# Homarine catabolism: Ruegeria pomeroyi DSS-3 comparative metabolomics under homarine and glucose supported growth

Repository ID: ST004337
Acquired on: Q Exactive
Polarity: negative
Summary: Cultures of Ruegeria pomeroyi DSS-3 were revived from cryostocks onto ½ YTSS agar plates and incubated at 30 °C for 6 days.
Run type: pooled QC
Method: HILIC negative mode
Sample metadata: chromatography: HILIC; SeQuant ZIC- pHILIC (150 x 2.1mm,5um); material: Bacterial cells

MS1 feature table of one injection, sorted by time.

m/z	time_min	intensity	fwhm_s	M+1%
159.030	19.27	5.3e4	21	-
156.056	19.27	5.2e4	6	-
213.089	19.27	5.0e4	7	-
204.088	19.27	4.7e4	6	-
176.046	19.27	4.5e4	10	-
217.073	19.27	4.3e4	11	-
142.040	19.27	3.9e4	10	-
158.035	19.27	3.9e4	21	-
147.055	19.27	3.8e4	5	-
120.019	19.29	7.0e4	12	-
185.082	19.29	5.8e4	12	-
203.093	19.29	5.1e4	31	-
137.046	19.34	5.2e4	19	-
72.992	19.34	4.1e4	19	-
213.074	19.35	1.3e5	8	-
143.070	19.35	4.3e4	11	-
73.016	19.35	3.9e4	10	-
122.035	19.37	3.8e5	5	-
162.078	19.37	5.1e4	32	-
243.100	19.37	5.0e4	12	-
177.041	19.37	4.3e4	42	-
141.030	19.37	4.3e4	17	-
112.984	19.40	3.8e5	28	-
61.036	19.40	1.0e5	16	-
101.023	19.40	9.8e4	27	-
61.009	19.40	8.9e4	8	-
76.990	19.41	3.9e4	5	-
157.011	19.43	5.6e4	84	-
61.026	19.43	4.5e4	14	-
115.006	19.43	4.1e4	26	-
61.016	19.46	1.6e5	5	-
117.091	19.48	4.5e4	15	-
225.089	19.50	5.8e4	13	-
200.057	19.50	5.0e4	13	-
135.067	19.50	4.2e4	25	-
176.082	19.50	4.0e4	12	-
143.035	19.50	3.9e4	7	-
61.002	19.51	9.8e4	15	-
284.268	19.51	5.4e4	19	-
61.027	19.51	5.2e4	18	-
78.958	19.51	4.2e4	12	-
228.070	19.53	4.1e4	28	-
107.024	19.54	2.0e5	8	-
85.039	19.54	5.4e4	27	-
84.027	19.54	4.9e4	21	-
135.019	19.56	4.3e4	11	-
160.062	19.58	6.6e4	24	-
115.050	19.58	4.0e4	9	-
115.002	19.59	3.8e4	18	-
220.936	19.62	6.6e4	41	-
276.932	19.62	5.4e4	51	-
320.896	19.62	5.3e4	47	-
73.016	19.66	4.5e4	8	-
141.030	19.66	4.4e4	19	-
107.037	19.69	4.8e4	46	-
76.003	19.71	6.4e4	65	-
115.006	19.71	5.3e4	14	-
61.017	19.72	9.7e4	6	-
214.081	19.77	9.9e4	7	-
61.002	19.77	8.8e4	15	-
112.984	19.83	3.4e5	9	-
61.016	19.83	1.7e5	7	-
128.034	19.83	1.3e5	15	-
80.010	19.83	7.0e4	17	-
61.009	19.83	5.8e4	20	-
199.062	19.83	4.1e4	16	-
118.008	19.83	3.8e4	15	-
82.029	19.85	4.4e5	22	-
122.035	19.85	4.3e5	19	-
123.055	19.85	2.4e5	167	-
107.043	19.85	2.3e5	18	16
133.040	19.85	1.2e5	8	-
188.057	19.85	5.9e4	23	-
228.089	19.85	4.9e4	15	-
142.040	19.85	4.8e4	11	-
115.029	19.85	4.3e4	19	-
72.992	19.85	4.0e4	9	-
162.030	19.85	3.9e4	10	-
66.008	19.87	2.5e5	10	-
85.039	19.88	5.2e4	20	-
61.017	19.93	1.1e5	3	-
71.013	19.93	4.9e4	8	-
135.067	19.96	6.1e4	20	-
225.089	19.96	4.7e4	24	-
156.056	19.96	4.0e4	11	-
107.037	19.98	4.9e4	30	-
154.946	20.00	2.0e5	10	-
228.070	20.00	7.9e4	5	-
237.124	20.00	6.5e4	26	-
156.996	20.00	6.4e4	8	-
235.121	20.00	5.8e4	5	-
159.030	20.00	5.1e4	17	-
147.030	20.00	5.0e4	15	-
183.067	20.00	4.7e4	25	-
200.057	20.00	4.7e4	7	-
243.100	20.00	4.0e4	7	-
203.057	20.00	3.9e4	15	-
72.992	20.03	4.3e4	7	-
153.030	20.03	4.2e4	35	-
230.104	20.04	4.8e4	28	-
